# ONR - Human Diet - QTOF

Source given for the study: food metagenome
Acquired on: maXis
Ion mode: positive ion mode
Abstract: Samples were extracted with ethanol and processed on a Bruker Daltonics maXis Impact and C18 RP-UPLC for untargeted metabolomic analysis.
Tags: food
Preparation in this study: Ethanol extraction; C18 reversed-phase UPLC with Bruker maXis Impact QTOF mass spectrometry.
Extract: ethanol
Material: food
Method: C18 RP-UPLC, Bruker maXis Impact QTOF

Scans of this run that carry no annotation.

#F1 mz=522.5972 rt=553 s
- 522.5986,1.00
- 184.0728,0.10
- 104.1062,0.06
- 519.3969,0.05
- 163.0680,0.04

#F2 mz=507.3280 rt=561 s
- 507.3280,1.00
- 505.3513,0.11
- 109.1007,0.10
- 184.8997,0.09

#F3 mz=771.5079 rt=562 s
- 184.0741,1.00
- 195.0025,0.40
- 633.5768,0.16
- 577.5320,0.08
- 771.5140,0.07
- 634.5850,0.06
- 600.5035,0.04
- 185.0766,0.04
- 603.5359,0.04
- 601.5140,0.04
- 604.5331,0.04

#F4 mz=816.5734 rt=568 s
- 184.0730,1.00
- 631.5690,0.26
- 632.5684,0.17
- 185.0757,0.08
- 814.6391,0.07
- 123.1180,0.02

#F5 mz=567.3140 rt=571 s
- 567.3173,1.00
- 495.2946,0.35
- 565.6079,0.12
- 564.6124,0.11
- 282.2774,0.11
- 310.3093,0.09
- 496.2994,0.09
- 565.3688,0.09
- 311.3078,0.07
- 298.3435,0.04
- 423.2760,0.04
- 191.0675,0.03
- 281.3029,0.03

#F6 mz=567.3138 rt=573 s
- 567.3136,1.00
- 495.2934,0.31
- 565.6105,0.18
- 564.6043,0.17
- 282.2790,0.14
- 310.3087,0.10
- 496.2990,0.10
- 123.0408,0.08
- 311.3113,0.07
- 564.4030,0.05
- 283.2814,0.05
- 423.2765,0.04
- 565.3748,0.04
- 223.0884,0.04

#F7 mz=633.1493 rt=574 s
- 633.1501,1.00
- 357.0658,0.12
- 355.0711,0.07
- 225.0583,0.05
- 224.0710,0.03
- 137.0568,0.03
- 631.4587,0.03
- 358.0780,0.02
- 371.0997,0.02
- 356.0652,0.02
- 183.0608,0.02
- 301.0531,0.02
- 361.0234,0.02
- 300.0606,0.02

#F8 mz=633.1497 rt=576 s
- 633.1530,1.00
- 356.0689,0.08
- 223.0638,0.08
- 357.0657,0.07
- 268.9946,0.06
- 358.0661,0.05
- 355.0728,0.05
- 300.0620,0.04
- 359.0272,0.04
- 153.0538,0.04
- 224.0655,0.04
- 295.1532,0.04
- 431.0860,0.04
- 123.0410,0.04

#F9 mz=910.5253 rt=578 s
- 305.9805,1.00
- 910.5312,0.42
- 306.9850,0.28
- 286.9901,0.12
- 303.9887,0.11
- 908.5209,0.07
- 307.9841,0.07
- 181.0847,0.06
- 599.4240,0.05

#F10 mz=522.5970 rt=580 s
- 522.5985,1.00
- 401.2693,0.10
- 184.0721,0.08
- 402.2630,0.04
- 109.1015,0.03

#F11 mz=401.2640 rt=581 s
- 329.2424,1.00
- 401.2633,0.79
- 330.2455,0.21
- 331.2458,0.07
- 311.2945,0.07
- 384.3323,0.05
- 399.3123,0.05
- 116.9903,0.05

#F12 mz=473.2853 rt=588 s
- 401.2635,1.00
- 329.2425,0.45
- 402.2665,0.23
- 361.1924,0.21
- 473.2838,0.20
- 305.1310,0.12
- 330.2473,0.10
- 362.1960,0.07
- 249.0691,0.04
- 403.2694,0.04
- 471.3637,0.03
- 417.2544,0.02
- 471.2883,0.02
- 137.0596,0.02

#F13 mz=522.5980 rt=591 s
- 522.5983,1.00
- 184.8927,0.04
- 184.0740,0.03
- 123.0448,0.03
- 451.3035,0.02
- 298.3464,0.02
- 293.1331,0.02
- 519.3723,0.02
- 223.0973,0.02

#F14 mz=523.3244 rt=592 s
- 523.3242,1.00
- 451.3046,0.16
- 452.3062,0.06
- 184.8876,0.02
- 184.0745,0.01
- 298.3441,0.01
- 521.3565,0.01
- 223.0936,0.01
- 270.3165,0.01
- 257.0667,0.01

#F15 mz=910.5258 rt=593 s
- 305.9812,1.00
- 910.5245,0.46
- 306.9801,0.09
- 286.9919,0.08
- 908.5164,0.05
- 307.9798,0.05
- 303.9887,0.04
- 104.1070,0.04
- 289.9872,0.03
- 907.5088,0.03
- 606.5543,0.03
- 446.7138,0.03

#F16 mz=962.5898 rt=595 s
- 962.5869,1.00
- 683.3619,0.12
- 682.3494,0.09
- 681.3473,0.08
- 810.5902,0.05
- 184.0732,0.05
- 799.5289,0.04
- 146.9798,0.04

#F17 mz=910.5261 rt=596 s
- 305.9804,1.00
- 910.5220,0.46
- 306.9850,0.12
- 908.5126,0.08
- 307.9813,0.06
- 286.9907,0.05
- 283.0181,0.03
- 104.1093,0.03
- 628.2719,0.03

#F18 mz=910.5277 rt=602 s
- 305.9802,1.00
- 910.5245,0.42
- 306.9809,0.14
- 307.9827,0.07
- 286.9928,0.06
- 908.5080,0.05
- 303.9867,0.04
- 184.0761,0.04
- 605.5514,0.04
- 284.0015,0.03
- 323.1458,0.03

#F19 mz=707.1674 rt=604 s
- 707.1686,1.00
- 357.0699,0.06
- 355.0697,0.06
- 431.0852,0.04
- 358.0690,0.03
- 225.0610,0.03
- 223.0629,0.03
- 299.0735,0.03
- 356.0734,0.02
- 361.0260,0.02
- 287.0091,0.02
- 359.0347,0.02
- 360.0354,0.02
- 705.5078,0.02

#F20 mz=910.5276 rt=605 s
- 305.9810,1.00
- 910.5203,0.51
- 306.9835,0.23
- 908.5051,0.09
- 739.5551,0.08
- 104.1063,0.06
- 738.5494,0.05
- 303.9837,0.05
- 286.9879,0.05
- 307.9799,0.04
- 868.0188,0.03

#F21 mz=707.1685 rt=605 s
- 707.1686,1.00
- 357.0723,0.07
- 223.0655,0.07
- 356.0693,0.04
- 359.0317,0.04
- 301.0611,0.04
- 287.0058,0.03
- 283.0549,0.03
- 281.0506,0.03
- 355.0699,0.03
- 299.0616,0.03
- 373.1068,0.03
- 285.0067,0.03
- 431.0949,0.03

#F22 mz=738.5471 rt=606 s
- 738.5460,1.00
- 597.4822,0.15
- 601.5125,0.09
- 209.0776,0.08
- 598.5047,0.06
- 132.9898,0.05

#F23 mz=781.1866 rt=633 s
- 781.1860,1.00
- 184.0725,0.34
- 355.0698,0.14
- 356.0714,0.12
- 357.0685,0.11
- 299.0641,0.09
- 223.0643,0.08
- 281.0527,0.05
- 358.0644,0.05
- 360.0240,0.05
- 431.0858,0.05
- 373.0972,0.04
- 300.0598,0.04
- 301.0623,0.04

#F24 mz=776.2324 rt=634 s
- 355.0690,1.00
- 299.0618,0.67
- 356.0735,0.58
- 371.1003,0.55
- 184.0731,0.53
- 359.0265,0.45
- 223.0640,0.37
- 357.0678,0.28
- 341.0190,0.27
- 285.0111,0.24
- 430.0860,0.22
- 149.0419,0.19
- 281.0495,0.18
- 429.0898,0.17

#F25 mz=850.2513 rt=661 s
- 355.0700,1.00
- 356.0707,0.31
- 371.1013,0.30
- 359.0301,0.27
- 223.0640,0.24
- 299.0617,0.24
- 285.0094,0.19
- 357.0644,0.16
- 281.0508,0.15
- 429.0918,0.13
- 360.0263,0.12
- 372.0996,0.09
- 341.0193,0.08
- 266.9998,0.08

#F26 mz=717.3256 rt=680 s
- 549.4138,1.00
- 550.4185,0.23
- 715.6235,0.11
- 551.4244,0.09
- 439.3723,0.09
- 714.4435,0.09
- 714.5358,0.07
- 139.0729,0.07
- 575.4360,0.06
- 715.5425,0.06
- 181.0841,0.06
- 311.1469,0.06
- 235.1364,0.05

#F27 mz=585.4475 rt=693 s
- 585.4482,1.00
- 123.0411,0.07
- 529.3930,0.06
- 209.0810,0.04
- 582.9125,0.03
- 583.4099,0.03
- 583.3528,0.03
- 583.2743,0.03
- 165.0881,0.03
- 341.1624,0.03
- 582.3839,0.03
- 530.3813,0.03
- 357.1498,0.02
- 251.0900,0.02

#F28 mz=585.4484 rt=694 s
- 585.4495,1.00
- 137.0568,0.08
- 197.0782,0.06
- 123.0419,0.06
- 181.0837,0.05
- 237.1085,0.05
- 195.1035,0.05
- 267.1150,0.04
- 293.1411,0.04
- 251.1295,0.04
- 124.0437,0.03
- 583.2928,0.03
- 529.4123,0.03
- 109.1044,0.03

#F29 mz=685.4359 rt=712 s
- 685.4359,1.00

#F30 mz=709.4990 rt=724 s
- 641.5126,1.00
- 642.5128,0.46
- 643.5208,0.10
- 707.4748,0.03
- 90.9780,0.03
- 327.2310,0.02

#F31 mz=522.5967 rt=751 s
- 522.5973,1.00
- 223.0954,0.06
- 123.0403,0.05
- 519.3293,0.05
- 307.1540,0.05
- 237.1080,0.05
- 193.0843,0.05
- 235.1336,0.04
- 520.3701,0.04
- 181.0845,0.04
- 298.3493,0.04
- 209.0785,0.04
- 221.1152,0.03
- 337.1655,0.03

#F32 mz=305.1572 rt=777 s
- 305.1561,1.00
- 303.1402,0.14
- 249.1048,0.06
- 167.9947,0.05
- 191.0665,0.04

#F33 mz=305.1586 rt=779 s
- 305.1580,1.00
- 303.1422,0.09
- 167.9964,0.05
- 249.1135,0.04

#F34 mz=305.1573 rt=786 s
- 305.1570,1.00
- 303.1439,0.13
- 212.2350,0.07
- 167.9926,0.05
- 97.1030,0.03
- 219.1314,0.02
- 91.0545,0.02

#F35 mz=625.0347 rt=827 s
- 622.0288,1.00
- 623.0320,0.18
- 540.0060,0.12
- 477.9900,0.04
- 558.0154,0.04
- 393.9715,0.03
- 475.9935,0.02
- 455.9877,0.02

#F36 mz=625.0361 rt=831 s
- 622.0292,1.00
- 623.0319,0.18
- 540.0060,0.10
- 477.9896,0.04
- 558.0166,0.03
- 475.9938,0.02
- 393.9719,0.02

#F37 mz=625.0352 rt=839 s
- 622.0287,1.00
- 623.0322,0.18
- 540.0055,0.11
- 477.9899,0.05
- 558.0168,0.04
- 393.9712,0.03
- 475.9946,0.02
- 455.9862,0.02

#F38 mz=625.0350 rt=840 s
- 622.0285,1.00
- 623.0317,0.18
- 540.0057,0.11
- 477.9896,0.04
- 558.0154,0.04
- 455.9885,0.02
- 475.9940,0.02
- 393.9694,0.02
